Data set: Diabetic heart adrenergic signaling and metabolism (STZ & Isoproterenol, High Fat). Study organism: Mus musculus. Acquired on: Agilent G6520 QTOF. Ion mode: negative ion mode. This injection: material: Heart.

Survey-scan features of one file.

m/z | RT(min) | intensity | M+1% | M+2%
465.235 | 19.45 | 9.0e2 | - | -
472.230 | 19.45 | 8.7e2 | - | -
367.870 | 19.45 | 7.1e2 | - | -
260.907 | 19.47 | 8.7e2 | - | -
519.257 | 19.47 | 7.5e2 | - | -
318.869 | 19.47 | 7.1e2 | - | -
365.214 | 19.49 | 7.5e2 | - | -
446.220 | 19.50 | 1.1e3 | - | -
289.050 | 19.50 | 9.9e2 | - | -
330.908 | 19.50 | 8.6e2 | - | -
531.271 | 19.50 | 7.5e2 | - | -
517.257 | 19.52 | 1.3e3 | - | -
335.884 | 19.54 | 1.2e3 | - | -
691.945 | 19.55 | 9.0e2 | - | -
321.182 | 19.55 | 7.5e2 | - | -
420.215 | 19.55 | 7.2e2 | - | -
471.243 | 19.57 | 8.3e2 | - | -
197.946 | 19.57 | 8.2e2 | - | -
409.256 | 19.57 | 7.1e2 | - | -
419.250 | 19.58 | 1.1e3 | - | -
475.274 | 19.58 | 1.1e3 | - | -
582.342 | 19.58 | 8.4e2 | - | -
474.250 | 19.60 | 8.0e2 | - | -
177.027 | 19.62 | 8.6e2 | - | -
391.226 | 19.62 | 8.1e2 | - | -
208.056 | 19.62 | 8.0e2 | - | -
506.275 | 19.62 | 7.4e2 | - | -
499.252 | 19.63 | 8.9e2 | - | -
304.153 | 19.63 | 8.8e2 | - | -
544.282 | 19.63 | 7.4e2 | - | -
432.246 | 19.67 | 1.0e3 | - | -
502.248 | 19.67 | 8.4e2 | - | -
388.115 | 19.68 | 1.0e3 | - | -
418.214 | 19.68 | 9.8e2 | - | -
256.947 | 19.68 | 8.8e2 | - | -
276.032 | 19.68 | 7.5e2 | - | -
828.957 | 19.70 | 8.8e2 | - | -
547.294 | 19.70 | 7.5e2 | - | -
491.245 | 19.72 | 1.4e3 | - | -
330.905 | 19.72 | 9.6e2 | - | -
475.269 | 19.72 | 9.1e2 | - | -
333.162 | 19.72 | 7.6e2 | - | -
617.318 | 19.73 | 9.6e2 | 58 | -
321.177 | 19.73 | 8.8e2 | - | -
331.084 | 19.73 | 7.0e2 | - | -
485.236 | 19.75 | 1.2e3 | - | -
253.005 | 19.75 | 1.1e3 | - | -
607.344 | 19.75 | 7.6e2 | - | -
418.213 | 19.77 | 1.1e3 | - | -
472.228 | 19.77 | 8.8e2 | - | -
195.020 | 19.77 | 8.0e2 | - | -
938.957 | 19.78 | 9.7e2 | - | -
255.219 | 19.78 | 7.7e2 | - | -
318.245 | 19.80 | 8.7e2 | - | -
402.981 | 19.80 | 7.5e2 | - | -
445.255 | 19.80 | 7.3e2 | - | -
513.272 | 19.83 | 1.2e3 | - | -
517.253 | 19.83 | 1.1e3 | - | -
276.207 | 19.83 | 1.0e3 | - | -
230.902 | 19.87 | 9.2e2 | - | -
661.344 | 19.87 | 8.4e2 | - | -
446.236 | 19.87 | 8.4e2 | - | -
313.892 | 19.87 | 8.0e2 | - | -
1039.990 | 19.87 | 7.4e2 | - | -
492.288 | 19.87 | 7.3e2 | - | -
637.323 | 19.88 | 8.5e2 | - | -
367.868 | 19.88 | 7.7e2 | - | -
136.882 | 19.90 | 7.6e2 | - | -
275.090 | 19.92 | 1.1e3 | - | -
197.944 | 19.92 | 7.5e2 | - | -
347.071 | 19.93 | 9.6e2 | - | -
477.247 | 19.95 | 1.4e3 | - | -
335.887 | 19.95 | 1.2e3 | - | -
505.254 | 19.95 | 1.1e3 | - | -
252.999 | 19.95 | 8.7e2 | - | -
486.234 | 19.95 | 8.4e2 | - | -
289.046 | 19.95 | 8.2e2 | - | -
465.242 | 19.95 | 7.7e2 | - | -
256.943 | 19.95 | 7.4e2 | - | -
448.250 | 19.97 | 1.0e3 | - | -
326.010 | 19.97 | 8.8e2 | - | -
711.909 | 19.97 | 8.1e2 | - | -
966.963 | 19.97 | 7.2e2 | - | -
515.263 | 19.98 | 1.2e3 | - | -
270.898 | 19.98 | 9.0e2 | - | -
318.129 | 19.98 | 8.9e2 | - | -
392.217 | 19.98 | 7.7e2 | - | -
348.860 | 19.98 | 7.1e2 | - | -
460.213 | 20.00 | 7.8e2 | - | -
250.967 | 20.02 | 1.4e3 | - | -
464.254 | 20.02 | 7.7e2 | - | -
485.240 | 20.02 | 7.6e2 | - | -
517.260 | 20.03 | 1.2e3 | - | -
419.250 | 20.03 | 9.4e2 | - | -
406.227 | 20.03 | 7.9e2 | - | -
519.262 | 20.03 | 7.1e2 | - | -
475.276 | 20.05 | 1.2e3 | - | -
328.942 | 20.05 | 7.6e2 | - | -
673.328 | 20.07 | 8.6e2 | - | -
637.326 | 20.08 | 8.1e2 | - | -
